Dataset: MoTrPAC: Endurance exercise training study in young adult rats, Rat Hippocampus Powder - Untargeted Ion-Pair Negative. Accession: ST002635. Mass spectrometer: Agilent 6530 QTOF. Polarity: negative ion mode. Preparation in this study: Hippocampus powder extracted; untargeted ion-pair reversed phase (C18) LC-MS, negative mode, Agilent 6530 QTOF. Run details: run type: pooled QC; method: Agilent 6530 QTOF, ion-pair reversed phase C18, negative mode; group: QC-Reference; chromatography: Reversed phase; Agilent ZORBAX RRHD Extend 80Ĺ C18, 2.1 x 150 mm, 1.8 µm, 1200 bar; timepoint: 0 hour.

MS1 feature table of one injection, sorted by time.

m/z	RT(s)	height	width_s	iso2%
730.563	909	2.8e3	5	-
640.281	909	2.0e3	5	-
389.309	912	3.6e3	27	-
469.029	912	2.5e3	7	-
401.899	912	2.2e3	7	-
631.336	912	1.7e3	6	-
231.944	912	1.6e3	6	-
551.031	912	1.5e3	4	-
474.978	912	1.5e3	7	-
751.276	912	1.4e3	4	-
1006.208	912	1.3e3	4	-
561.357	912	1.2e3	41	-
953.039	912	1.0e3	4	-
566.100	912	9.9e2	4	-
1122.996	912	9.7e2	4	-
826.785	913	4.1e3	6	-
1166.694	913	3.3e3	5	-
468.198	913	3.2e3	6	-
465.224	913	2.5e3	5	-
472.004	913	2.4e3	6	-
554.007	913	1.8e3	8	-
471.172	913	1.7e3	3	-
497.317	913	1.2e3	6	-
947.246	913	1.1e3	5	-
1038.020	913	1.0e3	5	-
481.123	913	9.9e2	5	-
477.952	913	9.5e2	5	-
996.743	914	4.1e3	5	-
549.320	914	3.6e3	6	-
297.153	914	3.2e3	53	-
719.273	914	3.0e3	4	-
469.285	914	2.8e3	6	-
425.258	914	2.6e3	5	-
753.291	914	2.4e3	5	-
692.315	914	2.2e3	6	-
668.315	914	2.0e3	4	-
716.256	914	2.0e3	5	-
513.991	914	2.0e3	6	-
687.385	914	1.9e3	4	-
801.236	914	1.9e3	4	-
461.364	914	1.8e3	5	-
543.324	914	1.8e3	5	-
862.272	914	1.8e3	5	-
838.269	914	1.7e3	4	-
804.254	914	1.6e3	4	-
458.348	914	1.5e3	6	-
889.229	914	1.5e3	4	-
760.428	914	1.5e3	4	-
543.370	914	1.4e3	5	-
886.212	914	1.3e3	6	-
777.291	914	1.2e3	6	-
697.431	914	1.2e3	6	-
464.340	914	1.1e3	4	-
974.206	914	1.1e3	4	-
367.232	914	1.1e3	11	-
483.128	914	1.0e3	4	-
375.250	914	9.7e2	4	-
601.423	915	4.0e3	4	-
478.296	915	3.6e3	5	-
460.283	915	2.7e3	4	-
628.360	915	1.7e3	8	-
526.459	915	1.4e3	5	-
132.924	915	1.3e3	49	-
566.500	915	1.3e3	6	-
846.558	915	9.6e2	6	-
798.564	916	3.2e3	5	-
447.172	916	3.1e3	7	-
529.176	916	2.2e3	6	-
513.309	916	1.9e3	5	-
663.405	916	1.8e3	4	-
459.129	916	1.4e3	5	-
605.232	916	1.2e3	6	-
1102.668	916	1.1e3	4	-
741.429	916	1.0e3	4	-
1019.648	916	9.8e2	9	-
523.228	917	4.0e3	6	-
526.201	917	3.9e3	6	-
537.257	917	3.6e3	5	-
528.474	917	2.9e3	15	-
608.206	917	1.9e3	5	-
877.629	917	1.7e3	4	-
622.235	917	1.5e3	5	-
810.282	917	1.3e3	9	-
530.303	918	3.4e3	8	-
970.135	918	3.4e3	4	-
939.531	918	2.8e3	6	-
942.507	918	2.5e3	6	-
607.513	918	1.9e3	5	-
936.556	918	1.9e3	5	-
1024.505	918	1.7e3	6	-
534.282	918	1.5e3	9	-
979.234	918	1.3e3	12	-
899.237	918	1.3e3	10	-
1033.591	918	1.1e3	5	-
353.215	918	1.1e3	9	-
806.305	919	3.1e3	10	-
609.412	919	2.9e3	6	-
800.356	919	2.2e3	9	-
505.425	919	1.9e3	7	-
612.387	919	1.7e3	6	-
382.295	919	1.6e3	5	-
622.335	919	1.5e3	5	-
1022.739	919	1.4e3	4	-
558.191	919	1.4e3	8	-
1021.530	919	1.3e3	6	-
381.247	919	1.3e3	9	-
598.368	919	1.1e3	11	-
691.413	919	9.9e2	4	-
455.411	920	3.9e3	5	-
394.183	920	3.7e3	7	-
803.330	920	3.2e3	8	-
473.213	920	2.4e3	7	-
476.185	920	2.2e3	6	-
820.520	920	1.7e3	8	-
397.156	920	1.7e3	5	-
619.318	920	1.3e3	6	-
889.515	920	1.3e3	7	-
472.238	920	1.3e3	5	-
892.490	920	1.1e3	5	-
625.309	920	1.1e3	5	-
479.161	920	1.1e3	5	-
792.485	920	1.1e3	9	-
806.502	921	2.1e3	10	-
891.283	921	1.8e3	10	-
351.222	921	1.6e3	4	-
265.218	921	1.5e3	8	-
885.336	921	1.5e3	8	-
377.191	921	1.3e3	20	-
283.264	921	1.1e3	15	-
882.360	921	1.0e3	6	-
809.280	922	3.3e3	10	-
321.210	922	3.0e3	6	-
484.365	922	2.5e3	7	-
572.319	922	2.2e3	7	-
583.257	922	2.2e3	8	-
725.305	922	2.1e3	8	-
485.285	922	1.9e3	5	-
742.274	922	1.8e3	6	-
141.017	922	1.8e3	15	-
888.308	922	1.7e3	9	-
1045.666	922	1.6e3	9	-
1067.649	922	1.1e3	5	-
405.223	922	9.7e2	4	-
1078.586	922	9.6e2	4	-
550.335	923	3.8e3	7	-
894.256	923	2.1e3	10	-
973.627	923	2.1e3	6	-
569.340	923	1.5e3	6	-
1058.604	923	1.3e3	4	-
599.372	923	1.2e3	4	-
727.642	923	1.2e3	28	-
976.260	923	1.0e3	13	-
581.477	923	1.0e3	6	-
1152.626	923	9.5e2	4	-
437.291	924	2.3e3	7	-
1075.696	924	2.1e3	6	-
435.253	924	1.4e3	10	-
1160.673	924	9.7e2	4	-
1104.685	925	3.8e3	4	-
563.273	925	3.6e3	6	-
472.004	925	2.6e3	17	-
747.344	925	2.3e3	7	-
918.508	925	2.0e3	4	-
648.248	925	1.7e3	4	-
570.336	925	1.4e3	10	-
944.520	925	1.1e3	5	-
829.348	925	1.0e3	4	-
423.173	926	4.1e3	8	-
856.569	926	3.8e3	5	-
833.528	926	3.4e3	6	21
505.176	926	3.2e3	8	-
859.545	926	3.1e3	4	-
830.553	926	2.9e3	6	-
750.317	926	2.2e3	6	-
395.247	926	2.0e3	5	-
631.494	926	1.9e3	6	-
630.376	926	1.9e3	5	-
1189.665	926	1.8e3	6	-
729.383	926	1.8e3	7	-
744.369	926	1.3e3	8	-
666.207	926	1.3e3	8	-
1101.710	926	1.2e3	4	-
835.294	926	1.2e3	6	-
508.151	926	1.2e3	6	-
941.546	926	1.2e3	6	-
921.847	926	1.1e3	8	-
1030.352	926	1.0e3	14	-
225.995	926	9.7e2	14	-
920.271	926	9.7e2	4	-
614.401	927	3.5e3	7	-
584.205	927	2.8e3	7	-
805.630	927	2.1e3	5	-
581.231	927	2.0e3	5	-
537.415	927	2.0e3	8	-
806.630	927	1.8e3	6	-
435.130	927	1.8e3	6	-
821.437	927	1.8e3	5	-
696.406	927	1.8e3	5	-
693.431	927	1.7e3	6	-
663.231	927	1.5e3	4	-
506.325	927	1.3e3	5	-
633.350	927	1.3e3	5	-
457.401	927	1.2e3	7	-
590.155	927	1.1e3	5	-
699.382	927	1.1e3	4	-
688.418	928	3.4e3	5	-
1178.180	928	2.9e3	8	-
933.560	928	2.2e3	5	-
587.180	928	2.1e3	8	-
822.438	928	2.0e3	5	-
907.544	928	2.0e3	5	-
770.421	928	1.7e3	4	-
509.146	928	1.5e3	6	-
579.191	928	1.5e3	5	-
279.233	928	1.5e3	4	-
879.646	928	1.5e3	5	-
930.585	928	1.4e3	7	-
904.567	928	1.3e3	9	-
439.275	928	1.2e3	6	-
596.356	928	1.1e3	5	-
497.188	929	3.2e3	6	-
984.155	929	3.1e3	6	-
762.433	929	2.3e3	4	-
486.877	929	2.3e3	12	-
576.217	929	1.9e3	6	-
573.243	929	1.5e3	6	-
875.525	929	1.2e3	4	-
315.234	929	1.2e3	6	-
582.167	929	1.0e3	4	-
681.325	930	4.1e3	5	-
1024.210	930	1.8e3	6	-
654.362	930	1.3e3	8	-
766.304	930	1.2e3	5	-
658.220	930	1.2e3	4	-
1094.649	930	1.1e3	4	-
939.232	931	2.9e3	6	-
112.986	931	2.3e3	15	-
572.334	931	1.8e3	6	-
1109.187	931	1.8e3	5	-
595.996	931	1.7e3	5	-
483.300	931	1.4e3	8	-
1194.166	931	1.3e3	6	-
787.613	931	1.3e3	23	-
481.124	931	1.0e3	9	-
664.416	932	2.7e3	4	-
691.217	932	2.4e3	5	-
387.026	932	2.2e3	27	-
405.223	932	1.4e3	6	-
591.461	932	1.4e3	13	-
474.979	932	1.4e3	17	-
323.221	932	1.3e3	5	-
467.375	932	1.2e3	8	-
603.265	932	1.1e3	7	-
606.239	933	2.6e3	6	-
661.443	933	2.3e3	4	-
518.288	933	2.2e3	6	-
555.286	933	2.0e3	6	-
776.196	933	1.7e3	6	-
390.001	933	1.7e3	15	-
946.150	933	1.7e3	6	-
880.571	933	1.5e3	5	-
861.171	933	1.3e3	7	-
623.417	933	1.3e3	7	-
882.620	933	1.2e3	10	-
868.565	933	9.5e2	19	-
796.436	934	3.8e3	5	-
637.194	934	3.1e3	5	-
634.221	934	3.1e3	5	-
558.166	934	3.1e3	4	-
632.465	934	2.5e3	4	-
544.282	934	2.5e3	27	-
883.545	934	2.2e3	4	-
640.169	934	2.1e3	5	-
762.509	934	2.0e3	4	-
445.332	934	1.9e3	13	-
643.237	934	1.6e3	5	-
909.559	934	1.3e3	10	-
725.148	934	1.2e3	4	-
495.300	934	1.2e3	21	-
726.391	934	1.2e3	4	-
1116.100	934	1.0e3	5	-
719.198	934	9.8e2	4	-
782.570	935	3.6e3	5	-
485.144	935	3.6e3	6	51
716.232	935	2.5e3	5	-
546.280	935	2.0e3	8	-
793.461	935	1.7e3	5	-
881.413	935	1.7e3	4	-
464.291	935	1.5e3	8	-
643.144	935	1.3e3	5	-
567.439	935	1.3e3	4	-
971.863	935	1.1e3	5	-
1031.126	935	1.0e3	4	-
881.237	935	9.5e2	5	-
609.278	936	2.6e3	5	-
812.582	936	2.4e3	7	-
609.351	936	2.4e3	5	-
231.944	936	2.1e3	9	-
606.378	936	1.9e3	7	-
396.148	936	1.8e3	5	-
722.175	936	1.1e3	4	-
475.244	936	1.1e3	4	-
886.191	936	1.1e3	4	-
678.000	936	9.5e2	15	-
769.462	937	2.8e3	4	-
520.314	937	1.2e3	12	-
656.317	937	1.0e3	18	-
533.455	937	1.0e3	7	-
989.679	938	4.0e3	4	-
758.570	938	3.1e3	5	-
578.516	938	2.8e3	4	-
347.220	938	1.6e3	10	-
457.317	938	1.4e3	5	-
614.198	938	1.3e3	11	-
653.342	938	1.1e3	13	-
800.582	939	4.0e3	6	-
379.158	939	2.8e3	6	-
870.582	939	2.8e3	6	-
764.522	939	2.3e3	5	-
918.391	939	2.2e3	7	-
689.248	939	2.2e3	10	-
856.569	939	2.0e3	6	-
846.522	939	1.6e3	4	-
530.421	939	1.6e3	5	-
533.396	939	1.5e3	10	-
912.444	939	1.4e3	7	-
873.558	939	1.2e3	4	-
639.412	939	1.1e3	4	-
535.168	939	1.0e3	9	-
607.245	940	4.1e3	10	-
1050.659	940	3.5e3	7	-
642.394	940	3.4e3	5	-
529.221	940	3.3e3	9	-
833.414	940	3.3e3	8	-
450.192	940	3.2e3	8	-
750.641	940	2.9e3	7	18
544.293	940	2.2e3	5	-
711.543	940	2.0e3	7	-
1129.687	940	1.8e3	5	-
1132.663	940	1.8e3	7	-
948.869	940	1.5e3	9	-
595.319	940	1.5e3	8	-
613.390	940	1.5e3	8	-
895.634	940	1.4e3	5	-
909.468	940	1.3e3	5	-
547.278	940	1.3e3	8	-
1135.638	940	1.3e3	6	-
1025.844	940	1.2e3	9	-
882.600	940	1.2e3	6	-
786.734	940	1.1e3	5	-
465.139	940	1.0e3	5	-
1090.802	940	1.0e3	5	-
63.993	940	1.0e3	32	-
1053.632	940	9.8e2	5	-
241.218	941	3.3e3	9	-
543.440	941	2.7e3	9	-
998.168	941	2.6e3	4	-
521.458	941	2.4e3	5	-
915.419	941	2.1e3	7	-
619.543	941	1.6e3	7	-
675.414	941	1.6e3	8	-
678.396	941	1.5e3	7	-
704.121	941	1.3e3	9	-
570.331	941	1.2e3	10	-
242.221	941	1.2e3	4	-
1003.370	941	1.1e3	6	-
777.197	941	1.1e3	15	-
911.248	941	9.8e2	12	-
613.194	942	3.8e3	11	-
836.389	942	2.5e3	6	-
619.144	942	1.8e3	7	-
337.192	942	1.2e3	6	-
398.133	942	1.1e3	6	-
641.414	942	1.0e3	6	-
657.441	942	1.0e3	6	-
616.169	943	3.2e3	10	-
695.198	943	2.6e3	9	-
692.224	943	2.4e3	13	-
1015.696	943	2.3e3	5	-
701.146	943	2.0e3	9	-
786.123	943	1.4e3	10	-
534.166	944	3.8e3	10	-
604.531	944	3.0e3	5	-
798.452	944	3.0e3	5	-
698.172	944	1.9e3	10	-
795.479	944	1.9e3	5	-
947.866	944	1.8e3	9	-
402.297	944	1.6e3	49	-
495.304	944	1.3e3	31	-
387.286	944	1.1e3	7	-
499.205	945	2.9e3	6	-
511.159	945	2.4e3	6	-
760.589	945	2.3e3	6	-
581.209	945	2.1e3	6	-
621.338	945	1.9e3	7	-
578.233	945	1.9e3	7	-
584.184	945	1.9e3	5	-
884.601	945	1.5e3	6	-
565.287	945	1.4e3	8	-
384.312	945	1.2e3	6	-
